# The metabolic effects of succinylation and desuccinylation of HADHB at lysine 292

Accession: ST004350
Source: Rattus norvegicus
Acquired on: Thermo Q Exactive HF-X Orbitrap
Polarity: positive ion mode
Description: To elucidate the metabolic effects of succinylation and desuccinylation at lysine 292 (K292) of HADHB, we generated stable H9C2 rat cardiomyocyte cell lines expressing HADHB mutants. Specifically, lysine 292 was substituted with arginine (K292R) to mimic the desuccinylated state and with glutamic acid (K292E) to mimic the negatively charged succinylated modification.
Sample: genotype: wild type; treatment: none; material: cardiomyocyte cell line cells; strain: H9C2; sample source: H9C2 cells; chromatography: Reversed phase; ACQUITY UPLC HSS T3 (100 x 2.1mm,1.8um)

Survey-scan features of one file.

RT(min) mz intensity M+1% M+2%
0.97 133.0974 2.2e6 - -
0.97 376.9281 1.2e6 - -
0.97 341.9456 1.2e6 - -
0.98 126.0219 1.0e7 - -
0.98 144.0481 8.7e6 - -
0.98 76.0400 7.8e6 - -
0.98 133.0738 7.1e6 - -
0.98 170.0422 7.1e6 - -
0.98 106.0502 6.6e6 - -
0.98 134.0445 6.6e6 - -
0.98 134.0270 6.5e6 - -
0.98 460.9874 5.0e6 - -
0.98 522.9861 4.7e6 - -
0.98 258.1107 3.9e6 - -
0.98 172.9565 3.0e6 - -
0.98 381.0468 3.0e6 - -
0.98 285.0670 2.3e6 - -
0.98 370.1739 2.2e6 - -
0.98 283.9875 2.0e6 - -
0.98 378.9257 1.4e6 - -
0.99 323.0112 6.1e6 - -
0.99 167.0927 5.0e6 - -
0.99 311.9844 3.4e6 - -
0.99 453.9236 1.7e6 - -
0.99 501.0037 1.7e6 - -
0.99 137.0460 1.6e6 - -
0.99 220.1181 1.2e6 - -
0.99 256.2636 8.8e5 - -
1.01 75.0447 8.7e6 - -
1.01 131.0107 5.3e6 - -
1.01 284.8891 3.1e6 - -
1.01 268.1040 1.7e6 - -
1.01 143.0336 1.5e6 - -
1.01 100.9887 1.5e6 - -
1.01 354.7798 8.2e5 - -
1.02 127.0394 7.6e6 - -
1.02 320.8656 5.8e6 - -
1.02 260.8627 4.2e6 - -
1.02 342.8476 3.7e6 - -
1.02 404.8482 3.3e6 - -
1.02 144.0656 1.9e6 - -
1.02 274.8389 1.7e6 - -
1.02 116.9949 1.7e6 - -
1.02 90.0917 1.5e6 - -
1.02 378.8245 1.2e6 - -
1.02 344.8444 1.2e6 - -
1.02 160.1333 1.2e6 - -
1.02 462.8038 9.1e5 - -
1.02 402.8026 9.0e5 - -
1.02 124.0590 9.0e5 - -
1.02 262.8597 8.2e5 - -
1.02 115.0949 8.0e5 - -
1.02 438.7802 8.0e5 - -
1.02 300.8620 7.9e5 - -
1.02 306.8709 7.7e5 - -
1.03 75.0640 7.7e6 - -
1.03 100.0760 4.2e6 - -
1.03 318.8208 2.2e6 - -
1.03 204.0869 1.4e6 - -
1.03 520.1403 1.4e6 - -
1.03 400.8069 1.3e6 - -
1.03 238.8631 1.3e6 - -
1.03 121.0285 1.3e6 - -
1.03 376.7791 1.2e6 - -
1.03 276.8359 1.1e6 - -
1.03 167.1065 1.1e6 - -
1.03 432.6935 1.0e6 - -
1.03 374.7809 9.8e5 - -
1.03 430.6961 9.4e5 - -
1.03 95.0608 9.3e5 - -
1.03 440.8245 9.2e5 - -
1.03 434.7384 8.5e5 - -
1.04 111.0808 2.7e6 - -
1.04 122.0967 2.2e6 - -
1.04 113.0003 1.9e6 - -
1.04 161.0959 1.2e6 - -
1.04 98.0606 1.2e6 - -
1.04 202.9035 9.7e5 - -
1.04 274.7922 7.8e5 - -
1.06 136.0218 7.0e6 9 -
1.06 117.1023 3.1e6 - -
1.06 143.1070 3.0e6 - -
1.06 280.1631 2.6e6 - -
1.06 128.0710 2.0e6 - -
1.06 146.0926 1.7e6 - -
1.06 171.1380 1.4e6 - -
1.06 151.0968 1.3e6 - -
1.06 593.1569 1.3e6 49 -
1.06 122.0604 1.3e6 - -
1.06 174.1486 1.2e6 - -
1.06 145.1223 1.2e6 - -
1.06 113.0964 1.2e6 - -
1.06 111.0919 1.1e6 - -
1.06 123.0807 1.0e6 - -
1.06 214.8360 8.9e5 - -
1.06 229.1434 8.5e5 - -
1.07 183.0806 8.2e6 - -
1.07 108.0811 4.2e6 - -
1.07 139.1118 4.0e6 - -
1.07 102.0918 4.0e6 - -
1.07 205.1431 3.8e6 - -
1.07 99.0808 3.0e6 - -
1.07 113.0603 2.9e6 - -
1.07 151.1119 2.7e6 - -
1.07 150.0270 2.6e6 - -
1.07 355.0702 2.3e6 - -
1.07 164.1366 2.3e6 - -
1.07 128.1434 2.2e6 - -
1.07 89.0601 2.1e6 - -
1.07 235.1698 1.7e6 - -
1.07 331.0021 1.6e6 - -
1.07 123.1169 1.5e6 - -
1.07 161.0805 1.4e6 - -
1.07 299.0616 1.2e6 - -
1.07 189.1599 1.1e6 - -
1.07 521.1350 1.1e6 - -
1.07 194.1385 1.0e6 - -
1.07 108.0449 9.6e5 - -
1.07 419.3155 7.9e5 - -
1.08 129.1024 5.6e6 - -
1.08 195.0649 5.2e6 - -
1.08 199.1689 3.2e6 - -
1.08 202.1809 2.4e6 - -
1.08 282.0097 2.3e6 - -
1.08 335.2779 2.1e6 - -
1.08 220.0089 1.9e6 - -
1.08 119.0855 1.6e6 - -
1.08 135.0806 1.5e6 - -
1.08 121.1014 1.4e6 - -
1.08 192.1598 1.2e6 - -
1.08 280.2115 1.2e6 - -
1.08 185.1540 9.3e5 - -
1.08 82.0657 8.2e5 - -
1.08 339.9665 7.8e5 - -
1.09 140.0680 5.9e6 - -
1.09 371.1008 3.1e6 29 -
1.09 99.0445 3.0e6 - -
1.09 224.1282 2.9e6 - -
1.09 125.0961 2.3e6 - -
1.09 83.0496 1.7e6 - -
1.09 152.0162 1.7e6 - -
1.09 184.0587 1.5e6 - -
1.09 198.0974 1.3e6 - -
1.09 217.1801 1.2e6 - -
1.09 135.0439 1.2e6 - -
1.09 254.9994 9.6e5 - -
1.09 105.0703 8.9e5 - -
1.09 76.0650 8.7e5 - -
1.09 181.1223 8.6e5 - -
1.09 157.0858 8.3e5 - -
1.09 171.1010 8.2e5 - -
1.09 251.9807 8.1e5 - -
1.11 79.0217 5.7e6 - -
1.11 445.1205 5.0e6 43 29
1.11 109.1016 4.8e6 - -
1.11 197.0405 4.5e6 - -
1.11 158.1539 4.5e6 - -
1.11 95.0862 4.1e6 - -
1.11 217.0683 4.0e6 - -
1.11 111.1171 3.8e6 - -
1.11 194.0218 3.5e6 - -
1.11 223.0641 3.2e6 - -
1.11 81.0704 3.2e6 - -
1.11 291.2524 2.9e6 - -
1.11 127.1118 2.6e6 - -
1.11 155.1067 2.4e6 - -
1.11 129.0548 2.4e6 - -
1.11 269.0747 1.6e6 - -
1.11 93.0704 1.6e6 - -
1.11 135.1172 1.3e6 - -
1.11 214.0897 9.5e5 - -
1.11 226.0973 9.1e5 - -
1.11 297.0826 8.7e5 - -
1.11 83.0862 8.7e5 - -
1.12 172.0401 1.1e7 - -
1.12 101.0601 6.6e6 - -
1.12 115.0757 6.4e6 - -
1.12 240.9255 5.4e6 - -
1.12 278.8815 3.9e6 - -
1.12 239.1611 3.3e6 - -
1.12 129.0913 3.1e6 - -
1.12 502.8268 3.1e6 - -
1.12 360.8833 2.7e6 - -
1.12 146.1175 2.3e6 - -
1.12 316.9997 2.3e6 - -
1.12 313.9817 2.0e6 - -
1.12 369.3516 1.9e6 - -
1.12 398.8387 1.7e6 - -
1.12 116.0111 1.3e6 - -
1.12 126.0547 1.2e6 - -
1.13 240.4483 7.7e6 - -
1.13 307.6523 4.9e6 - -
1.13 239.0916 1.5e6 - -
1.14 192.0326 9.8e6 - -
1.14 686.0971 8.8e6 - -
1.14 332.5624 7.0e6 - -
1.14 90.0458 6.7e6 - -
1.14 226.0451 6.4e6 - -
1.14 352.0554 6.3e6 - -
1.14 280.1391 5.0e6 - -
1.16 118.0653 9.3e6 - -
1.16 450.0191 8.7e6 - -
1.16 635.1414 7.6e6 - -
1.16 156.0766 6.7e6 - -
1.16 132.4994 6.7e6 - -
1.16 137.0596 6.6e6 - -
1.16 261.1440 6.4e6 - -
1.16 294.2280 6.0e6 - -
1.16 131.7064 5.3e6 - -
1.16 103.0547 5.2e6 - -
1.16 113.0398 4.9e6 - -
1.16 208.0647 4.7e6 - -
1.16 107.0497 4.5e6 - -
1.16 215.0160 4.0e6 - -
1.17 87.0939 6.5e6 - -
1.17 109.0649 5.7e6 - -
1.17 231.0833 4.9e6 - -
1.17 241.0241 4.3e6 - -
1.17 90.5262 3.5e6 - -
1.18 194.0612 7.9e6 - -
1.21 92.1347 7.7e6 - -
1.21 140.1428 7.7e6 - -
1.21 193.0681 7.5e6 - -
1.22 132.1237 7.5e6 - -
1.22 164.9298 6.4e6 - -
1.22 382.8651 3.8e6 - -
1.22 150.0268 3.8e6 - -
1.23 262.9067 9.6e6 - -
1.23 86.0908 6.7e6 - -
1.23 173.1284 4.0e6 - -
1.23 263.1969 3.2e6 - -
1.24 316.1366 5.8e6 - -
1.24 271.0749 3.2e6 - -
1.27 245.1495 4.3e6 - -
1.27 126.0219 2.7e6 - -
1.27 155.0726 2.6e6 - -
1.27 152.0550 1.9e6 - -
1.28 217.0476 4.4e6 - -
1.28 96.0423 2.7e6 - -
1.28 350.9869 1.5e6 - -
1.29 635.1423 3.7e6 - -
1.29 224.1282 3.2e6 - -
1.29 173.9847 3.2e6 - -
1.31 204.0629 1.0e7 - -
1.31 148.0424 4.3e6 - -
1.31 239.1614 3.5e6 - -
1.31 313.2351 2.5e6 - -
1.31 220.0638 2.5e6 - -
1.31 151.1118 2.5e6 - -
1.31 193.1084 2.2e6 - -
1.31 142.9382 1.6e6 - -
1.31 237.0866 1.5e6 - -
1.31 201.0884 1.5e6 - -
1.31 130.1420 1.2e6 - -
1.32 198.0870 6.1e6 - -
1.32 364.1175 4.1e6 - -
1.32 109.0652 2.0e6 - -
1.32 164.1264 1.9e6 - -
1.32 204.9950 1.6e6 - -
1.32 125.0599 1.4e6 - -
1.32 180.1021 9.8e5 - -
1.33 242.1001 3.0e6 - -
1.33 110.0602 2.6e6 - -
1.33 142.0264 2.1e6 - -
1.33 354.0778 1.5e6 - -
1.33 270.0143 9.9e5 - -
1.34 323.0704 8.9e6 25 -
1.34 147.1129 8.2e6 - -
1.34 220.1180 7.5e6 - -
1.34 248.0321 6.5e6 - -
1.34 229.0993 4.7e6 - -
1.34 76.0400 4.5e6 - -
1.34 166.0729 2.4e6 - -
1.34 249.0544 2.1e6 - -
1.34 454.1833 1.8e6 - -
1.34 121.0285 1.7e6 - -
1.34 364.8720 1.7e6 - -
1.34 124.0522 1.6e6 - -
1.36 172.9567 4.2e6 - -
1.36 129.1025 2.2e6 - -
1.36 262.1642 1.7e6 - -
1.36 158.9221 1.6e6 - -
1.36 134.0449 1.5e6 - -
1.36 89.1080 1.5e6 - -
1.36 343.1442 1.3e6 - -
1.36 142.1226 1.1e6 - -
1.36 217.1798 1.1e6 - -
1.36 153.0110 1.0e6 - -
1.36 116.0655 1.0e6 - -
1.36 214.0247 9.6e5 - -
1.36 130.0327 9.4e5 - -
1.37 203.0817 8.4e6 - -
1.37 192.7885 5.2e6 32 -
1.37 271.0920 4.5e6 - -
1.37 208.1128 4.0e6 - -
1.37 183.1101 3.0e6 - -
1.37 314.0916 2.5e6 - -
1.37 96.0450 2.3e6 - -
1.37 175.0867 2.0e6 - -
1.37 381.2138 1.8e6 - -
1.37 166.0658 1.8e6 - -
1.37 283.1636 1.5e6 - -
1.37 115.0868 1.3e6 - -
1.37 196.9614 1.2e6 - -
1.37 113.0393 1.1e6 - -
1.37 153.9789 9.9e5 - -
1.38 227.1259 7.6e6 13 -
1.38 452.2520 3.0e6 - -
1.38 300.6768 2.8e6 - -
1.38 253.9506 2.8e6 - -
1.38 110.0716 1.2e6 - -
1.38 149.0962 1.0e6 - -
1.39 88.0399 3.6e6 - -
1.39 130.0653 3.2e6 - -
1.39 189.1234 3.0e6 - -
1.39 97.0290 2.5e6 - -
1.39 212.0431 1.6e6 - -
1.39 243.0737 1.6e6 - -
1.39 188.1644 1.5e6 - -
1.39 219.1335 1.3e6 - -
1.39 187.0648 1.0e6 - -
1.39 81.0535 8.9e5 - -
1.39 340.0630 8.2e5 - -
1.39 111.9848 8.0e5 - -
1.41 146.0812 3.5e6 - -
1.41 127.0503 3.0e6 - -
1.41 184.0596 1.6e6 - -
1.41 166.0502 1.3e6 - -
1.41 332.9337 1.2e6 - -
1.41 188.1282 1.1e6 - -
1.41 621.9391 1.1e6 - -
1.41 100.9888 1.0e6 - -
1.41 98.0968 1.0e6 - -
1.42 357.2605 1.3e6 - -
1.42 472.0017 1.1e6 - -
1.43 192.0326 7.8e5 - -
1.44 151.0970 3.7e6 - -
1.44 530.2435 1.3e6 - -
1.44 656.2835 1.1e6 - -
1.46 122.0604 1.3e6 - -
1.46 231.0832 1.2e6 - -
1.46 629.9411 9.1e5 - -
1.46 233.1172 7.7e5 - -
1.47 234.9569 3.6e6 - -
1.47 114.0553 2.5e6 - -
1.47 168.1234 1.8e6 - -
1.47 286.7916 1.4e6 - -
1.47 611.1829 8.9e5 - -
1.48 205.0644 4.8e6 - -
1.48 158.1540 3.0e6 - -
1.48 247.1289 2.0e6 - -
1.48 169.1224 1.6e6 - -
1.48 520.1404 1.1e6 - -
1.48 174.9535 1.0e6 - -
1.48 125.0212 9.0e5 - -
1.49 157.0851 1.3e6 - -
1.51 161.0186 8.3e6 10 -
1.51 378.1331 4.1e6 - -
1.51 389.1308 3.0e6 23 -
1.51 446.1201 1.8e6 - -
1.51 610.1864 1.6e6 - -
1.51 371.1010 1.5e6 - -
1.51 176.9924 1.1e6 - -
1.52 593.1573 8.4e5 - -
1.52 338.3409 8.3e5 - -
1.53 150.0553 3.6e6 - -
1.53 350.9869 1.5e6 - -
1.53 218.9845 1.4e6 - -
1.53 348.9905 1.3e6 - -
1.53 229.4328 1.2e6 - -
1.53 210.0091 8.4e5 - -
1.54 195.1227 1.6e6 - -
1.54 135.1169 1.2e6 - -
1.54 391.2849 9.1e5 - -
1.54 84.0581 9.1e5 - -
1.54 269.2097 9.0e5 - -
1.54 215.1640 8.5e5 - -
1.56 88.1126 1.3e6 - -
1.56 140.0684 1.3e6 - -
1.56 99.0142 9.5e5 - -
1.56 167.0557 9.1e5 - -
1.56 229.1433 8.9e5 - -
1.56 112.0759 8.6e5 - -
1.56 201.0738 8.2e5 - -
1.57 183.0808 6.9e6 - -
1.57 445.1203 2.8e6 - -
1.57 335.2780 2.8e6 - -
1.57 156.9905 1.9e6 - -
1.57 233.1502 1.5e6 - -
1.57 310.1129 8.9e5 - -
1.58 97.9918 1.9e6 - -
1.58 85.0766 1.6e6 - -
1.58 164.0294 1.1e6 - -
1.58 308.2789 1.1e6 - -
1.58 115.0948 1.0e6 - -
1.58 219.1747 8.5e5 - -
1.59 116.0531 5.1e6 - -
1.59 529.9820 2.1e6 - -
1.59 302.1439 2.0e6 - -
1.59 109.5218 1.4e6 - -
